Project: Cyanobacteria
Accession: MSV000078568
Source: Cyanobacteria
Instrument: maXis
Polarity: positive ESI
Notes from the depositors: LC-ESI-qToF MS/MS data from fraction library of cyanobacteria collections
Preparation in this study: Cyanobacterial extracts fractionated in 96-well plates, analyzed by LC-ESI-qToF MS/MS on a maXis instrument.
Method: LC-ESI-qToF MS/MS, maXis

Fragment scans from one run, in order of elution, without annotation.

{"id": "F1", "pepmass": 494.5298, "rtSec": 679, "peakList": {"455.3114": 1000,"270.3133": 795,"226.9545": 667,"242.2829": 363,"457.1158": 359,"447.3722": 282,"457.3498": 282,"233.1407": 256,"141.1633": 252,"217.1395": 244}}

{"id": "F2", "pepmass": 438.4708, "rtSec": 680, "peakList": {"371.1667": 1000,"126.0526": 877,"216.9226": 846,"436.2845": 770,"424.9248": 754,"305.2029": 723,"107.9938": 708,"412.3952": 708,"435.3848": 708,"185.8955": 693}}

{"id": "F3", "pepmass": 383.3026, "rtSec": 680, "peakList": {"342.2299": 1000,"229.1571": 829,"111.1153": 750,"361.1550": 697,"173.0716": 618,"201.0351": 618,"271.2027": 605,"381.2270": 605,"98.0690": 592,"133.1021": 592}}

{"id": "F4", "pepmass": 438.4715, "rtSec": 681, "peakList": {"371.1582": 1000,"172.1133": 817,"420.3606": 817,"133.1435": 767,"232.9739": 767,"305.2484": 767,"165.1374": 750,"397.3442": 734,"352.4108": 717,"396.9953": 717}}

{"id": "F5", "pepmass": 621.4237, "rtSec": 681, "peakList": {"619.4267": 1000,"621.4191": 826,"407.2724": 490,"173.0866": 480,"393.2660": 469,"619.3635": 459,"136.1121": 449,"619.4756": 398,"477.3705": 393,"618.4811": 372}}

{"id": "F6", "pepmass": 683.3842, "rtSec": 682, "peakList": {"297.2785": 1000,"150.1255": 987,"193.1204": 961,"266.1483": 846,"167.0811": 769,"390.2142": 769,"343.1858": 718,"586.4363": 718,"164.1469": 692,"459.1816": 692}}

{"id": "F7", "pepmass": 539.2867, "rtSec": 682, "peakList": {"536.5737": 1000,"400.1681": 775,"399.1720": 712,"537.5797": 658,"284.2960": 649,"469.3276": 586,"282.3302": 505,"537.3297": 496,"294.9371": 478,"455.7565": 478}}

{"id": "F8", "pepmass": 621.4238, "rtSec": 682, "peakList": {"548.3989": 1000,"619.4956": 815,"547.4022": 502,"619.4384": 455,"618.4696": 441,"619.3587": 412,"146.1245": 332,"267.1166": 332,"253.1023": 308,"520.5806": 298}}

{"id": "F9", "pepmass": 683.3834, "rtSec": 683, "peakList": {"681.5059": 1000,"681.5759": 783,"379.9159": 657,"681.4713": 552,"243.1402": 493,"664.4560": 448,"613.4664": 410,"205.0867": 403,"618.1616": 395,"136.1099": 388}}

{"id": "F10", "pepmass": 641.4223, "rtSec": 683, "peakList": {"639.4069": 1000,"325.1756": 202,"168.0946": 149,"284.2708": 147,"641.4174": 136,"283.2577": 126,"443.3438": 126,"122.0971": 121,"638.6120": 108,"109.1071": 105}}

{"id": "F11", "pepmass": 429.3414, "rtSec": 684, "peakList": {"226.9520": 1000,"165.0912": 859,"163.1113": 454,"191.1070": 232,"166.0951": 209,"158.9626": 191,"427.2818": 141,"219.1393": 139,"205.1228": 132,"177.0905": 126}}

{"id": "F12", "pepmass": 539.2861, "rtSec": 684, "peakList": {"469.3656": 1000,"470.3669": 326,"399.1714": 280,"537.3360": 191,"265.9671": 137,"226.9508": 118,"336.1218": 115,"537.5739": 113,"536.5785": 110,"400.1745": 103}}
